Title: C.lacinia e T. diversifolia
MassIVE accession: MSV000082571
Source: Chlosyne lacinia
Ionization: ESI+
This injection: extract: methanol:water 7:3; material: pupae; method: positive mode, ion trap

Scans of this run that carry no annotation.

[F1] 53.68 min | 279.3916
149.1314 100
219.1293 88
205.1352 57
201.2063 9
259.0234 2
223.1996 2
191.2055 2
243.2105 2
187.2419 2

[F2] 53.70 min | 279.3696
149.1245 100
219.1211 69
205.0483 49
201.0703 15
218.2449 4
233.2425 3
191.1017 2
276.9608 2
177.1792 1

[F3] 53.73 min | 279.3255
149.1095 100
219.1028 46
205.1448 35
201.0502 14
167.0972 6
237.9919 3
135.1794 2
148.1796 2
187.1794 2
172.2102 2
223.0737 2
261.1495 2

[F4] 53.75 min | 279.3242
149.1409 100
205.1573 46
219.1330 45
201.1201 16
237.9920 3
167.1792 2
204.1361 2
190.8705 2

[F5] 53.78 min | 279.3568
149.1194 100
205.1578 51
219.1466 42
201.1154 4
223.2491 3
191.1097 2
177.1795 2
261.2103 2
215.0854 1

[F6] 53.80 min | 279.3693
149.1177 100
219.1370 66
205.1056 62
223.1847 12
243.1733 7
215.1169 4
201.1169 4
167.1795 3
236.2101 2
191.1794 1

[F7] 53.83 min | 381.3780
261.2053 100
243.2027 99
215.1531 87
197.2367 42
225.1740 37
181.1367 34
275.2200 30
187.2166 27
201.1965 23
199.2285 22
293.2234 20
173.2067 19
205.1474 17
247.2844 16
169.1187 14
163.1381 13
135.1641 13
233.2299 13
165.1797 12
161.1376 10
179.2311 9
331.1487 9
257.2343 9
184.2056 8
363.3247 8
207.1266 7
279.2056 7
151.1232 6

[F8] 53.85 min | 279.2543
149.1245 100
219.1622 69
205.1512 54
201.1814 4
215.1168 3
191.1329 3
163.0857 2
261.1918 2
187.1483 2
233.0854 1
243.2048 1
223.1170 1

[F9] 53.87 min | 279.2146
149.1283 100
219.1216 78
205.1279 31
201.0734 8
261.2072 7
191.1169 1
221.1809 1

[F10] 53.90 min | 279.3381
149.1380 100
219.1304 86
205.0911 48
201.1481 13
215.0858 5
261.2784 3
223.0771 3
260.9941 3
167.2107 2
171.1171 2
191.0863 1
243.0853 1

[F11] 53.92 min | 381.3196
243.1753 100
215.1914 62
261.1761 44
197.1911 43
275.1880 39
225.1657 26
181.1876 24
199.1476 24
201.2265 18
293.3077 18
229.2294 16
173.2166 15
293.0521 13
205.1583 11
169.1429 11
163.1761 10
247.1931 10
279.1891 10
175.1841 10
161.1451 9
171.1943 6
189.1627 6
125.1317 5
327.2734 5
167.1757 5
129.1455 4
157.1795 4
184.2211 4

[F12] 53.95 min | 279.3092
149.1112 100
205.1444 71
219.1725 68
201.1636 19
236.9297 2
261.1768 2
223.1483 1
187.0780 1
